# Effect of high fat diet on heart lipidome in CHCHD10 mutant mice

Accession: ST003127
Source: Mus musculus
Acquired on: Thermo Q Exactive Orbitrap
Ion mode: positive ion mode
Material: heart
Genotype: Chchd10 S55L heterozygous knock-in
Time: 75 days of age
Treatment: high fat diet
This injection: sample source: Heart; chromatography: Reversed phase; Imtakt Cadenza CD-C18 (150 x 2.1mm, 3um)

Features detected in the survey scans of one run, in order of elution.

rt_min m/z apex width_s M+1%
2.06 268.1034 1.0e6 9 -
2.06 453.2088 7.3e5 7 -
2.06 409.1825 6.5e5 7 15
2.06 365.1565 5.5e5 6 14
2.06 388.2531 5.2e5 8 -
2.06 302.1956 4.1e5 7 -
2.06 344.2271 4.1e5 7 -
2.06 300.2772 3.9e5 13 44
2.06 599.5469 2.6e5 13 -
2.08 277.1041 4.7e5 7 -
2.08 321.1302 3.9e5 7 -
2.08 300.2010 2.7e5 7 -
2.10 304.2112 3.4e6 9 16
2.10 298.0962 7.6e5 8 -
2.10 260.1852 2.5e5 8 21
2.12 258.0733 2.7e5 7 -
2.14 361.1385 2.6e5 9 28
2.16 317.0925 4.6e5 8 -
2.18 359.1028 1.2e6 7 16
2.20 330.2268 3.3e5 8 -
2.24 310.2005 6.9e5 8 19
2.28 288.2161 2.7e5 8 8
2.30 615.4024 3.5e5 8 32
2.32 1047.9682 3.4e5 7 -
2.34 332.2423 2.7e6 10 18
2.34 1047.7669 4.3e5 5 -
2.34 1048.1675 3.0e5 5 -
2.46 399.1438 5.8e5 60 -
2.52 358.2583 9.0e5 10 21
2.55 314.2320 2.6e5 12 20
2.69 316.2477 4.0e5 10 20
2.79 360.2738 3.6e6 10 23
2.79 384.2738 1.0e6 10 24
3.20 583.2540 8.4e5 10 44
3.20 342.2632 3.0e5 10 16
3.22 386.2892 3.8e6 11 25
3.26 368.2786 3.7e5 8 -
3.26 505.4098 3.6e5 10 -
3.28 394.2681 9.4e5 8 24
3.28 414.2139 8.1e5 8 -
3.28 331.0013 4.2e5 4 -
3.28 751.5090 4.1e5 7 -
3.30 449.3473 4.3e6 10 27
3.30 768.5351 1.2e6 7 54
3.30 327.0072 9.3e5 8 -
3.30 329.0041 8.5e5 8 -
3.30 398.2399 4.2e5 7 -
3.30 491.3942 4.0e5 7 -
3.32 435.3313 3.6e5 7 -
3.38 412.3046 2.1e6 11 30
3.44 344.2787 1.6e6 10 19
3.54 583.2539 2.6e6 11 35
3.56 343.2948 4.2e5 10 23
3.69 288.2527 1.9e6 10 17
3.71 388.3049 3.7e6 13 23
3.75 425.1481 6.8e5 9 25
3.75 488.3128 3.4e5 9 27
3.75 409.1742 3.0e5 10 22
3.77 387.1924 2.5e6 9 22
3.77 432.2501 1.3e6 9 24
3.91 370.2948 1.3e6 10 21
3.97 430.2736 1.4e6 9 31
4.14 414.3208 2.8e6 15 26
4.14 392.2538 1.2e6 9 23
4.14 493.3744 7.8e5 9 33
4.16 396.3104 7.9e5 9 25
4.26 583.2545 9.1e5 9 35
4.26 385.2732 3.5e5 10 32
4.30 570.2821 2.7e6 9 31
4.30 592.2640 3.9e5 9 31
4.32 478.3211 1.5e6 10 35
4.32 566.3235 5.3e5 11 33
4.39 370.2945 7.8e5 11 21
4.41 542.3232 1.1e6 10 30
4.43 440.3361 3.1e6 13 28
4.43 464.3362 7.8e5 10 29
4.45 643.2840 3.5e6 8 33
4.45 603.2916 2.7e6 8 32
4.45 638.3287 1.4e6 8 35
4.45 665.2658 9.6e5 8 32
4.45 659.2543 8.3e5 8 37
4.45 666.3599 2.9e5 8 33
4.45 681.2399 2.5e5 11 30
4.47 280.2628 9.0e5 7 21
4.47 298.2734 6.0e5 10 23
4.49 786.5987 7.5e5 6 -
4.49 437.3729 4.0e5 8 35
4.49 546.2815 3.8e5 8 27
4.49 788.6134 2.9e5 5 -
4.57 337.2729 1.1e6 10 24
4.57 597.3025 7.1e5 10 30
4.57 619.2844 4.2e5 9 34
4.57 579.2919 2.6e5 10 32
4.69 372.3099 5.4e6 9 24
4.69 468.3079 7.0e5 9 22
4.73 468.3678 4.0e5 9 27
4.75 288.2528 3.2e6 9 19
4.75 518.3236 2.1e6 11 30
4.77 310.2348 1.1e6 7 16
4.79 396.3103 5.8e5 11 28
4.83 466.3522 3.1e5 13 31
4.95 337.2728 2.4e6 9 23
4.95 509.2867 7.9e5 7 35
4.95 531.2690 5.2e5 6 41
4.95 472.3408 4.3e5 8 42
4.95 371.3259 3.2e5 11 -
4.97 491.2757 3.2e5 6 -
4.99 494.3227 1.9e6 9 -
5.01 468.3073 5.1e6 8 25
5.01 363.2882 1.7e6 9 -
5.01 364.2916 6.9e5 5 -
5.01 670.2620 4.5e5 6 -
5.01 645.2995 4.1e5 9 44
5.01 490.2895 4.0e5 7 -
5.01 876.7982 3.5e5 12 -
5.03 1157.6511 2.8e6 6 62
5.03 623.3169 9.7e5 8 39
5.03 652.2908 8.7e5 7 35
5.03 675.2980 7.9e5 7 -
5.03 658.3072 6.9e5 8 -
5.03 710.2775 6.7e5 11 -
5.03 626.3915 3.9e5 8 -
5.03 723.4444 3.3e5 5 -
5.05 550.3261 1.3e6 8 34
5.05 422.3253 1.1e6 11 32
5.05 691.2725 3.7e5 6 -
5.05 605.3070 3.6e5 9 -
5.05 699.4079 3.5e5 7 -
5.05 658.3342 2.7e5 5 -
5.05 387.2879 2.6e5 7 -
5.07 704.2614 3.1e5 12 -
5.15 572.2963 5.2e5 8 29
5.15 332.3300 4.2e5 6 -
5.17 655.3146 4.8e5 6 -
5.19 509.2862 1.1e6 8 26
5.19 340.3200 5.5e5 5 -
5.19 651.2981 4.2e5 7 -
5.19 473.2653 4.1e5 9 -
5.21 606.2939 5.4e6 9 -
5.21 1135.6668 2.0e6 6 65
5.21 491.2752 8.8e5 8 25
5.21 608.2962 5.7e5 7 -
5.21 628.2898 5.3e5 7 -
5.23 1115.6036 1.4e6 7 68
5.23 1133.6495 1.3e6 7 90
5.23 554.2885 8.1e5 5 -
5.23 675.4069 6.7e5 8 -
5.23 786.5975 6.6e5 8 -
5.23 550.3253 5.5e5 10 -
5.23 1113.5839 5.4e5 6 -
5.25 596.3329 5.3e6 8 40
5.25 1091.6035 4.1e6 7 80
5.25 564.2480 2.2e6 9 44
5.25 1109.6504 2.1e6 8 56
5.25 1073.5578 1.7e6 7 57
5.25 1095.5378 6.7e5 5 -
5.25 1107.5776 5.9e5 7 -
5.27 570.2556 1.0e6 15 33
5.29 496.3283 5.8e5 16 -
5.31 516.3051 8.5e5 8 -
5.33 532.2790 4.1e5 13 -
5.34 1085.6500 1.8e6 9 70
5.34 1013.6529 1.2e6 5 -
5.34 651.4072 7.3e5 8 -
5.34 363.2883 7.1e5 7 -
5.36 1061.6511 5.6e6 7 79
5.36 502.3270 1.5e6 10 44
5.36 1089.5853 6.9e5 7 40
5.36 611.3114 2.9e5 9 -
5.38 1045.6219 4.0e6 9 68
5.38 1089.6826 3.4e6 7 75
5.38 1067.6042 2.9e6 9 52
5.38 508.2816 5.3e5 6 -
5.42 592.3360 3.1e6 8 34
5.42 1021.6218 2.9e6 5 58
5.42 1043.6039 2.0e6 7 58
5.42 1027.5744 1.9e6 7 58
5.42 608.3095 1.5e6 7 35
5.42 1113.6819 7.8e5 6 91
5.42 366.3356 6.9e5 7 -
5.42 876.7979 4.3e5 33 -
5.44 361.2724 4.7e6 7 26
5.44 572.3330 3.4e6 7 32
5.44 1003.5754 1.7e6 6 52
5.44 1049.5568 1.1e6 5 37
5.44 452.2753 9.3e5 7 -
5.44 1025.5571 7.6e5 5 -
5.44 632.3311 5.9e5 7 -
5.44 576.2683 5.7e5 7 -
5.44 1071.6356 5.4e5 6 -
5.44 482.3237 3.4e5 7 -
5.46 554.2862 5.5e6 7 33
5.46 524.2731 5.3e6 8 33
5.46 540.2475 1.6e6 6 26
5.46 546.2554 8.7e5 7 -
5.46 389.3038 4.3e5 6 -
5.52 300.2888 2.9e6 8 24
5.52 556.2939 4.0e5 8 -
5.52 316.2473 3.0e5 6 -
5.54 955.5755 4.6e5 7 -
5.54 343.2234 4.3e5 9 -
5.54 786.5981 3.3e5 14 -
5.56 303.2309 3.9e6 8 20
5.56 337.2725 3.5e6 8 23
5.56 997.6221 1.8e6 6 67
5.56 1019.6033 1.3e6 6 63
5.56 979.5753 7.9e5 7 53
5.56 573.3022 5.6e5 8 -
5.56 1077.6257 4.9e5 3 -
5.56 516.2471 4.7e5 6 -
5.58 468.3672 4.8e6 13 25
5.58 528.3074 4.2e6 7 36
5.58 1061.6504 3.0e6 6 68
5.58 862.5544 9.7e5 6 45
5.58 548.3330 8.3e5 7 21
5.58 1047.6363 7.1e5 6 -
5.58 598.3481 6.9e5 7 -
5.58 503.3321 6.0e5 7 -
5.58 1065.5880 4.2e5 6 -
5.58 539.3131 3.4e5 8 -
5.58 758.2193 3.3e5 13 -
5.60 508.3383 9.1e5 7 -
5.60 610.3081 7.1e5 10 -
5.60 550.2881 6.6e5 7 -
5.60 627.2975 6.4e5 12 -
5.60 604.2900 5.4e5 7 -
5.60 651.4077 5.4e5 7 -
5.60 675.4432 4.7e5 6 -
5.60 604.3593 3.6e5 9 -
5.62 470.3837 1.2e6 9 41
5.62 608.3302 5.2e5 6 -
5.62 662.2783 3.2e5 10 -
5.64 398.3254 3.8e6 8 30
5.64 482.3231 3.3e6 8 24
5.64 530.2860 1.8e6 7 28
5.64 450.3565 1.6e6 7 27
5.64 526.4298 3.6e5 40 -
5.64 552.2674 3.2e5 6 -
5.65 284.3303 2.0e6 9 19
5.65 474.3573 3.7e5 6 -
5.69 584.3100 1.7e6 8 31
5.69 581.3073 9.1e5 8 -
5.69 599.3175 6.7e5 8 -
5.69 621.3008 5.4e5 7 24
5.69 758.0266 3.0e5 5 -
5.71 592.3359 5.6e6 8 32
5.71 612.3649 8.1e5 7 39
5.71 298.3460 6.7e5 8 22
5.71 788.6121 2.5e5 19 -
5.71 290.2682 2.5e5 22 -
5.73 339.2886 3.6e6 8 23
5.73 500.2736 3.1e6 8 27
5.73 608.3098 2.4e6 8 36
5.73 511.3025 9.3e5 8 28
5.73 480.2978 9.2e5 8 13
5.73 584.3312 7.5e5 7 26
5.73 522.2561 6.8e5 8 24
5.73 516.2491 5.2e5 7 16
5.73 955.5756 4.0e5 6 64
5.73 493.2912 4.0e5 7 30
5.73 460.2808 3.0e5 6 -
5.73 600.3028 2.8e5 6 -
5.75 596.3697 4.1e6 8 39
5.75 533.2839 1.1e6 8 33
5.75 664.4288 3.9e5 6 25
5.75 618.3517 3.7e5 7 45
5.75 555.2659 2.8e5 8 -
5.75 552.3448 2.5e5 7 -
5.77 506.2872 5.0e5 5 23
5.77 556.3022 4.2e5 7 36
5.77 496.3992 3.1e5 6 -
5.79 485.2865 4.1e6 7 24
5.79 984.5533 2.9e5 5 35
5.81 467.2761 3.9e6 7 23
5.81 313.2730 3.4e6 7 20
5.81 507.2688 2.9e6 7 24
5.81 508.3390 1.8e6 8 29
5.81 449.2653 1.8e6 7 23
5.81 529.2507 9.0e5 7 23
5.81 515.3833 6.7e5 7 32
5.81 523.2417 3.8e5 7 25
5.83 302.3047 2.4e6 8 23
5.83 284.2941 5.8e5 8 20
5.85 598.3492 4.1e5 8 37
5.85 534.3546 2.8e5 7 -
5.87 402.3569 2.3e6 7 27
5.87 504.3077 1.5e6 8 24
5.89 550.2894 2.3e6 8 34
5.89 387.2886 6.0e5 7 29
5.89 572.2715 5.8e5 8 31
5.89 566.2639 4.5e5 8 28
5.89 372.3462 2.7e5 8 -
5.91 504.3434 7.2e5 6 27
5.91 412.3411 2.6e5 10 35
5.93 342.3359 9.4e5 8 21
5.93 476.3728 4.1e5 8 28
5.95 534.2947 2.1e6 7 28
5.95 270.3149 1.9e6 10 22
5.95 365.3044 3.8e5 7 31
5.97 572.4496 3.4e5 7 53
5.97 603.2982 3.1e5 7 -
5.97 776.5710 2.7e5 8 45
5.99 450.3568 2.0e6 10 29
5.99 612.3640 5.1e5 8 40
5.99 475.2965 2.5e5 7 31
6.01 256.2992 9.9e5 7 23
6.01 588.3648 4.7e5 9 40
6.01 506.3597 4.2e5 8 33
6.01 393.2966 2.6e5 26 -
6.03 594.3518 1.8e6 8 37
6.03 610.3263 6.0e5 8 30
6.03 732.5450 3.7e5 7 46
6.05 368.3514 2.3e6 7 23
6.05 610.3694 5.0e5 8 -
6.05 702.5345 2.7e5 19 -
6.05 416.3726 2.7e5 26 -
6.07 556.3022 4.2e5 5 23
6.07 556.4407 2.6e5 28 -
6.09 531.4040 9.4e5 7 -
6.09 612.3228 8.9e5 5 -
6.09 629.3138 7.7e5 6 -
6.09 567.3537 5.6e5 5 -
6.09 606.3062 5.2e5 5 -
6.09 552.3828 5.2e5 6 -
6.09 688.5182 5.1e5 6 -
6.09 438.3778 2.6e5 33 -
6.11 1065.6822 3.3e6 6 60
6.11 1081.6497 4.8e5 15 -
6.11 570.4554 3.9e5 34 -
6.13 580.3597 2.7e6 13 -
6.13 638.2780 4.8e5 16 -
6.15 462.2970 1.7e6 8 22
6.15 536.2920 1.5e6 10 -
6.15 1055.6413 1.4e6 7 -
6.15 454.2914 1.0e6 9 -
6.17 478.3276 3.6e6 9 -
6.17 1056.6441 1.6e6 7 -
6.17 1026.6585 1.2e6 5 70
6.17 778.9934 1.2e6 8 104
6.17 651.4437 9.4e5 10 -
6.17 770.9618 4.1e5 6 -
6.17 505.3464 3.6e5 20 -
6.19 1029.6253 5.5e6 6 41
6.19 1014.1529 2.8e6 5 -
6.19 765.9859 2.3e6 7 90
6.19 586.3072 1.9e6 12 -
6.19 515.3121 1.8e6 8 -
6.19 1067.6975 1.3e6 8 37
6.19 1018.6306 1.3e6 5 107
6.19 939.6980 1.0e6 7 -
6.19 762.9772 9.6e5 6 -
6.19 581.3628 8.1e5 9 -
6.19 627.4069 4.6e5 9 -
6.19 644.4930 4.2e5 15 -
6.19 496.0473 3.9e5 7 -
6.19 598.2643 2.9e5 8 -
6.20 530.3226 2.4e6 8 47
6.20 580.2910 1.2e6 8 -
6.20 414.3570 3.2e5 13 -
6.22 1098.6287 1.1e6 8 26
6.24 594.3746 1.3e6 14 33
6.24 479.3306 1.0e6 12 -
6.24 603.2970 8.8e5 7 -
6.24 600.4664 7.1e5 10 -
6.24 606.3739 4.6e5 13 -
6.26 1023.7233 1.2e6 7 -
6.28 1062.6850 1.1e6 6 -
6.28 478.2922 5.3e5 8 -
6.30 1079.7703 4.3e6 6 48
6.30 346.3324 1.2e6 9 -
6.30 566.3472 8.2e5 10 -
6.30 620.3904 7.4e5 7 -
6.30 550.3499 6.6e5 7 -
6.30 660.4666 4.2e5 6 -
6.30 1131.6867 3.9e5 5 -
6.32 1072.7269 5.0e6 7 58
6.32 1065.6829 2.1e6 7 54
6.32 1056.7827 1.6e6 6 -
6.32 1076.7596 1.5e6 6 36
6.32 1049.7372 1.2e6 6 -
6.32 1069.7157 1.1e6 6 51
6.32 527.3853 1.0e6 8 -
6.32 339.2884 8.6e5 9 -
6.32 586.3261 7.2e5 10 -
6.32 1030.6804 6.0e5 8 -
6.32 613.3510 5.9e5 7 -
6.32 1088.7002 5.8e5 7 -
6.32 472.3892 5.6e5 12 -
6.34 504.3439 8.7e5 9 -
6.34 556.4402 6.8e5 9 36
6.34 1008.6980 5.7e5 6 -
6.34 636.3569 4.7e5 8 -
6.34 614.3805 4.5e5 7 -
6.34 1023.6379 4.1e5 6 -
6.36 286.3097 1.3e6 10 17
6.36 571.3570 9.4e5 13 -
6.36 612.3229 5.0e5 6 -
6.36 1026.6467 4.4e5 7 -
6.38 997.6206 1.8e6 7 48
6.38 975.6387 1.7e6 7 44
